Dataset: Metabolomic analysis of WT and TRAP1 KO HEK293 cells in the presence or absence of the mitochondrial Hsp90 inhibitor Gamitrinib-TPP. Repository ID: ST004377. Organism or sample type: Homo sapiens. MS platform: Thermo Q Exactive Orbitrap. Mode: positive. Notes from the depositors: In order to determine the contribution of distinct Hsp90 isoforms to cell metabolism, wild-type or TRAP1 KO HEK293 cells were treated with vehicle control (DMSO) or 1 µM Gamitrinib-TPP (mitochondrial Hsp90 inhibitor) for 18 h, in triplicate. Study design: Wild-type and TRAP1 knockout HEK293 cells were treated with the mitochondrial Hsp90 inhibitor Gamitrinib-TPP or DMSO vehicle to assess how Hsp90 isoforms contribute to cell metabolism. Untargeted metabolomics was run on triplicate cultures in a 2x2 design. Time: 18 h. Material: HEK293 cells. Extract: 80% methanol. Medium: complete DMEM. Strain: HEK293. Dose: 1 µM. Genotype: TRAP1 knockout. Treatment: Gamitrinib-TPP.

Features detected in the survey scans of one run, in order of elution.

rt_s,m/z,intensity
126,718.537,4.5e4
126,706.537,4.4e4
126,746.605,4.1e4
126,370.280,4.1e4
126,256.191,4.0e4
126,165.091,3.6e4
126,752.557,3.0e4
126,774.598,2.9e4
126,294.227,2.8e4
126,568.263,2.6e4
126,718.573,2.6e4
126,321.191,2.5e4
126,125.082,2.0e4
126,397.201,1.8e4
126,284.331,1.8e4
128,404.207,1.9e5
128,280.175,1.1e5
128,326.254,5.0e4
128,435.247,2.2e4
128,793.592,1.9e4
129,143.107,2.2e4
129,313.212,2.1e4
129,188.176,2.0e4
129,788.544,2.0e4
129,409.162,1.7e4
129,438.379,1.5e4
130,316.212,1.4e5
130,284.186,1.3e5
130,703.575,8.3e4
130,356.265,4.3e4
130,701.559,3.3e4
130,152.070,3.1e4
130,252.159,2.9e4
130,155.107,1.8e4
130,747.607,1.5e4
132,312.238,6.9e4
132,309.227,3.4e4
132,295.211,2.3e4
132,192.138,1.6e4
132,202.144,1.6e4
132,675.543,1.4e4
133,298.222,1.9e5
133,342.249,4.3e4
133,268.212,3.1e4
133,153.052,2.0e4
133,246.243,1.5e4
134,281.196,2.9e4
134,140.057,2.2e4
134,224.186,1.8e4
134,149.082,1.8e4
134,702.564,1.8e4
134,165.077,1.6e4
135,251.185,8.1e4
135,207.159,3.4e4
135,279.093,3.0e4
135,139.061,2.3e4
135,244.097,2.1e4
135,328.233,1.4e4
137,237.170,1.4e5
137,254.196,8.4e4
137,238.144,6.4e4
137,178.036,2.9e4
137,123.081,2.8e4
137,84.056,2.4e4
137,238.120,2.3e4
137,225.196,2.1e4
137,255.159,1.9e4
137,267.159,1.6e4
137,170.154,1.5e4
138,273.091,2.1e4
138,210.170,2.1e4
138,99.049,2.0e4
138,181.122,1.7e4
138,169.086,1.6e4
138,738.950,1.5e4
139,223.154,6.4e4
139,240.181,6.0e4
139,193.144,5.3e4
139,170.129,4.4e4
139,260.168,3.0e4
139,284.207,2.9e4
141,98.938,4.7e4
141,652.411,3.0e4
141,604.354,2.9e4
141,672.911,2.8e4
141,692.406,2.2e4
141,98.936,2.0e4
141,760.462,1.6e4
142,650.396,5.0e4
142,608.386,4.1e4
142,738.448,2.3e4
142,304.285,1.8e4
142,696.438,1.7e4
142,716.937,1.7e4
143,606.370,5.2e4
143,694.422,3.7e4
143,196.155,3.3e4
143,179.064,2.6e4
145,520.333,8.4e4
145,246.152,5.9e4
145,179.128,5.7e4
145,564.359,5.7e4
145,628.383,5.0e4
145,672.409,4.4e4
145,540.331,3.6e4
145,518.318,2.9e4
145,648.380,2.7e4
145,291.199,1.8e4
145,134.096,1.6e4
146,152.107,1.5e5
146,476.307,1.2e5
146,562.344,4.9e4
146,584.357,4.2e4
146,560.328,2.9e4
146,516.302,2.4e4
146,496.304,1.8e4
146,647.459,1.6e4
146,250.178,1.5e4
147,922.477,6.7e4
147,606.871,3.0e4
147,196.133,2.5e4
147,290.142,2.4e4
147,522.356,1.4e4
149,432.280,1.6e5
149,308.207,2.9e4
149,472.275,1.7e4
149,313.162,1.5e4
150,230.248,1.1e5
150,232.137,1.9e4
151,388.254,2.0e5
151,906.445,1.9e4
151,345.275,1.8e4
153,412.254,2.4e4
153,154.123,1.8e4
153,82.042,1.5e4
155,344.228,2.2e5
155,368.228,6.2e4
155,327.201,2.6e4
155,496.340,2.0e4
158,300.202,1.7e5
158,115.050,1.7e4
158,218.121,1.7e4
159,283.175,6.4e4
159,265.129,1.6e4
161,186.113,4.3e4
161,329.157,1.5e4
162,272.131,1.7e5
162,324.202,7.7e4
162,152.070,3.1e4
165,343.295,6.4e4
165,290.178,2.1e4
166,256.175,2.0e5
166,174.149,2.9e4
166,261.131,2.5e4
166,455.254,2.3e4
166,354.212,2.0e4
166,114.087,2.0e4
167,331.205,5.1e4
167,284.149,1.4e4
169,144.048,5.6e4
169,235.098,1.6e4
170,204.105,4.4e4
170,115.088,2.6e4
170,142.061,1.9e4
170,96.081,1.4e4
171,227.175,2.0e5
171,280.175,1.7e4
173,212.149,8.6e4
173,217.105,6.7e4
173,310.186,4.7e4
174,265.112,2.5e4
174,517.331,1.9e4
175,244.035,5.5e4
175,252.123,2.1e4
177,172.097,4.8e4
177,203.008,3.8e4
177,239.079,2.7e4
178,353.048,3.3e4
178,246.243,1.6e4
178,376.897,1.5e4
182,271.115,2.6e4
182,150.055,1.7e4
182,316.248,1.6e4
183,279.170,5.7e4
183,353.122,3.9e4
183,249.134,3.1e4
183,266.160,2.6e4
183,134.071,1.7e4
183,149.082,1.7e4
185,134.081,5.8e4
185,361.171,2.5e4
186,244.191,2.0e5
186,226.180,1.1e5
186,218.139,7.8e4
186,190.090,7.3e4
186,266.173,7.2e4
186,213.052,3.4e4
186,198.185,1.5e4
186,114.088,1.5e4
187,173.078,2.2e5
187,168.123,2.1e5
187,225.135,9.0e4
187,245.186,8.7e4
187,133.086,2.1e4
189,169.134,5.5e4
189,288.217,4.9e4
189,153.063,2.7e4
189,124.082,2.0e4
189,224.128,1.8e4
189,265.155,1.7e4
189,212.164,1.6e4
189,124.091,1.4e4
190,125.084,3.3e4
190,230.175,2.8e4
190,450.321,2.1e4
190,161.071,1.5e4
191,199.991,1.0e5
191,175.034,9.9e4
191,158.964,6.3e4
191,124.092,1.9e4
191,276.027,1.6e4
191,130.061,1.6e4
193,248.170,4.5e4
193,241.017,2.4e4
193,191.008,2.0e4
193,174.938,1.6e4
195,464.181,1.7e5
199,100.112,8.2e4
199,147.053,2.8e4
199,298.097,2.3e4
201,181.108,3.9e4
201,274.201,1.5e4
203,216.061,3.7e4
203,338.051,1.6e4
204,215.077,1.5e4
206,120.048,5.7e4
208,204.123,1.9e4
211,104.107,2.3e4
211,125.060,1.4e4
211,265.177,1.4e4
214,124.052,1.6e4
214,146.060,1.6e4
219,161.092,3.3e4
220,124.059,1.5e5
224,176.074,2.1e4
231,153.052,2.1e4
233,112.062,1.4e5
233,126.077,8.0e4
233,127.061,4.3e4
233,135.067,4.2e4
233,165.925,2.7e4
233,108.056,2.6e4
233,139.098,1.9e4
233,128.057,1.8e4
233,129.041,1.7e4
233,237.135,1.6e4
233,122.071,1.5e4
235,230.231,1.6e4
238,260.186,3.9e4
238,168.090,2.6e4
239,197.103,2.5e4
245,126.066,2.1e5
247,151.073,2.7e4
249,203.183,2.4e4
249,153.077,1.5e4
250,188.092,3.2e4
253,263.096,1.1e5
253,302.196,5.1e4
258,152.107,1.7e4
259,170.087,7.1e4
259,170.073,6.5e4
259,113.046,4.3e4
259,355.063,3.9e4
259,150.078,3.0e4
259,170.071,2.9e4
259,97.051,1.6e4
261,196.078,6.5e4
261,456.986,2.2e4
261,195.081,2.0e4
261,170.068,1.7e4
262,214.088,1.8e5
262,399.027,1.2e5
262,192.063,2.4e4
262,193.097,2.0e4
263,124.076,4.8e4
263,213.092,4.2e4
263,415.001,3.6e4
265,283.122,6.1e4
265,440.054,1.7e4
266,484.004,1.7e4
266,170.093,1.5e4
269,208.064,1.0e5
269,171.078,3.7e4
269,170.095,1.8e4
271,151.061,5.0e4
273,161.018,4.0e4
274,190.053,2.1e4
277,168.066,1.7e5
277,150.055,5.4e4
277,244.191,3.2e4
278,225.135,4.1e4
278,123.941,2.6e4
282,125.084,2.4e4
282,189.113,1.4e4
285,192.944,1.5e4
286,365.921,1.8e4
287,374.171,1.7e4
289,162.058,3.4e4
289,248.170,3.4e4
290,147.053,2.6e4
290,126.103,1.6e4
295,88.087,2.0e4
297,246.157,1.9e4
298,85.051,2.0e4
299,268.152,4.3e4
299,233.960,1.5e4
301,217.986,6.8e4
303,118.123,2.1e4
303,246.159,1.6e4
306,206.118,2.0e4
309,180.102,3.6e4
312,348.906,1.4e4
313,215.970,5.6e4
314,111.067,3.9e4
314,98.071,2.5e4
316,244.154,7.1e4
316,244.119,1.7e4
318,240.102,6.5e4
321,236.033,6.5e4
324,150.113,8.8e4
324,174.055,1.9e4
325,273.059,1.6e4
326,251.077,3.1e4
329,224.029,1.7e4
330,232.139,1.8e4
332,85.028,1.6e4
333,254.136,1.0e5
334,233.152,3.0e4
334,147.959,2.5e4
336,268.104,3.8e4
336,186.912,1.8e4
337,173.081,1.6e4
337,134.118,1.5e4
338,136.056,2.2e4
340,136.066,1.7e4
341,162.951,1.6e4
342,137.059,6.4e4
346,162.076,2.2e4
349,153.052,1.5e4
349,114.095,1.5e4
351,123.092,7.7e4
351,148.043,3.9e4
355,229.155,1.6e4
357,173.114,2.6e4
359,152.022,8.2e4
359,114.070,3.6e4
359,210.134,2.7e4
360,86.071,1.5e4
361,152.071,4.5e4
361,172.119,2.3e4
363,166.072,6.6e4
363,115.063,6.2e4
363,177.075,5.3e4
365,326.207,1.6e4
367,598.263,1.1e5
368,267.109,4.8e4
368,197.128,2.7e4
369,115.087,4.1e4
371,598.764,6.7e4
371,146.926,1.9e4
371,162.112,1.7e4
372,114.095,1.5e4
376,139.050,2.1e5
376,250.891,1.8e4
376,232.049,1.6e4
377,189.970,3.4e4
377,225.029,1.7e4
377,164.107,1.7e4
377,192.138,1.5e4
379,599.270,7.6e4
379,184.920,3.8e4
379,160.901,2.8e4
379,226.988,2.7e4
379,218.159,2.2e4
379,121.040,1.6e4
379,153.052,1.5e4
380,85.028,5.8e4
380,323.909,2.3e4
380,302.974,2.0e4
380,175.045,1.9e4
381,159.065,8.1e4
381,189.073,4.6e4
381,304.899,3.1e4
381,202.944,1.9e4
381,407.888,1.8e4
381,182.190,1.8e4
381,184.062,1.8e4
381,242.113,1.6e4
382,219.137,9.9e4
382,256.095,3.7e4
